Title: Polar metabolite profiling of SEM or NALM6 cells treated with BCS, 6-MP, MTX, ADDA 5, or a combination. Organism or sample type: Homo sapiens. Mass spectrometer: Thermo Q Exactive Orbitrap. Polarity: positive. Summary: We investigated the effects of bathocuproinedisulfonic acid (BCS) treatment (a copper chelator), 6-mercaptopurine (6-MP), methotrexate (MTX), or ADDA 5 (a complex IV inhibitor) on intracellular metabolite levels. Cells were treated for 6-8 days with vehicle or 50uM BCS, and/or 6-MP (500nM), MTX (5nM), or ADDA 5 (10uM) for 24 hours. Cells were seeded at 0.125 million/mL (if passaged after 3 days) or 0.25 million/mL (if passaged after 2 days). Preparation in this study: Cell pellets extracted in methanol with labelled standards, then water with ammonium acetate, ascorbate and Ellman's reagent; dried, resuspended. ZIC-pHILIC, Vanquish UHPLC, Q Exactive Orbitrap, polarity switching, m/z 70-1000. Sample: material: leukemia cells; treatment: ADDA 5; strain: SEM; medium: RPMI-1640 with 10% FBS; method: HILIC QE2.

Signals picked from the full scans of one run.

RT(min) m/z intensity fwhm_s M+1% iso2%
18.73 610.865 7.6e5 25 - -
18.73 778.828 7.5e5 25 - -
18.73 895.784 7.2e5 20 - -
18.73 84.964 7.2e5 13 - -
18.73 660.778 5.6e5 25 - -
18.73 128.914 5.3e5 33 - -
18.73 862.810 4.4e5 25 - -
18.73 699.768 3.4e5 20 - -
18.73 294.873 3.1e5 32 - -
18.73 656.830 2.9e5 23 - -
18.73 298.922 2.8e5 13 - -
18.73 634.847 2.5e5 12 - -
18.73 606.294 2.4e5 13 - -
18.73 208.933 2.4e5 16 - -
18.73 700.796 2.4e5 19 - -
18.73 315.906 2.0e5 16 - -
18.73 316.907 1.8e5 29 - -
18.73 79.647 1.7e5 22 - -
18.73 82.089 1.7e5 28 - -
18.76 212.936 1.6e6 32 - -
18.76 645.810 1.3e6 17 - -
18.76 729.792 1.3e6 19 - -
18.76 696.819 1.2e6 28 - -
18.76 667.792 1.1e6 17 - -
18.76 853.792 9.9e5 22 - -
18.76 413.860 7.9e5 25 - -
18.76 937.775 6.2e5 16 - -
18.76 804.727 5.3e5 10 - -
18.76 897.756 5.2e5 25 - -
18.76 422.884 4.3e5 25 - -
18.76 758.818 4.1e5 26 - -
18.76 923.684 4.1e5 16 - -
18.76 462.877 4.0e5 16 - -
18.76 888.738 4.0e5 19 - -
18.76 946.792 3.6e5 30 - -
18.76 918.266 3.2e5 23 - -
18.76 834.285 3.2e5 20 58 -
18.76 890.701 3.1e5 25 - -
18.76 613.338 2.9e5 17 - -
18.76 467.344 2.7e5 23 - -
18.76 193.131 2.4e5 30 - -
18.76 647.783 2.1e5 22 - -
18.76 111.055 1.9e5 62 - -
18.78 634.819 1.6e6 22 - -
18.78 605.792 1.5e6 20 - -
18.78 561.828 1.4e6 22 20 -
18.78 625.787 1.2e6 17 - -
18.78 813.774 1.1e6 13 - -
18.78 643.838 1.0e6 20 - -
18.78 769.810 9.9e5 22 - -
18.78 635.320 5.6e5 17 - -
18.78 939.749 5.5e5 13 - -
18.78 970.747 5.0e5 20 - -
18.78 572.820 5.0e5 13 - -
18.78 824.764 4.6e5 20 - -
18.78 689.773 4.6e5 16 - -
18.78 762.764 4.3e5 25 - -
18.78 929.760 4.3e5 28 - -
18.78 739.312 3.8e5 26 126 -
18.78 169.980 3.8e5 30 - -
18.78 719.303 3.3e5 30 - -
18.78 655.330 3.3e5 22 - -
18.78 646.312 3.3e5 17 - -
18.78 750.302 3.2e5 19 - -
18.78 504.805 3.2e5 35 - -
18.78 638.796 3.2e5 19 - -
18.78 941.717 3.1e5 23 - -
18.78 842.800 3.0e5 28 - -
18.78 657.302 3.0e5 16 - -
18.78 896.285 2.8e5 14 - -
18.78 408.869 1.8e5 23 - -
18.78 100.752 1.6e5 6 - -
18.78 84.970 1.6e5 26 - -
18.80 742.756 1.6e6 25 - -
18.80 990.758 1.6e6 26 18 -
18.80 603.820 1.4e6 22 - -
18.80 727.820 1.3e6 20 - -
18.80 718.802 1.3e6 19 - -
18.80 707.810 1.2e6 23 - -
18.80 954.684 1.2e6 23 - -
18.80 749.801 1.2e6 22 - -
18.80 539.847 1.1e6 25 - -
18.80 687.800 1.1e6 20 - -
18.80 870.701 1.0e6 23 - -
18.80 802.783 9.8e5 25 - -
18.80 678.767 9.0e5 19 - -
18.80 709.781 7.8e5 19 - -
18.80 932.703 7.8e5 22 - -
18.80 497.856 6.4e5 17 - -
18.80 855.764 6.1e5 22 - -
18.80 793.764 4.9e5 16 - -
18.80 674.836 4.9e5 23 - -
18.80 979.766 4.7e5 22 - -
18.80 73.196 4.2e5 25 - -
18.80 981.738 3.8e5 14 - -
18.80 815.747 3.7e5 19 - -
18.80 907.276 3.2e5 22 170 -
18.80 75.200 3.0e5 22 - -
18.80 70.754 2.9e5 20 - -
18.80 85.219 2.6e5 23 - -
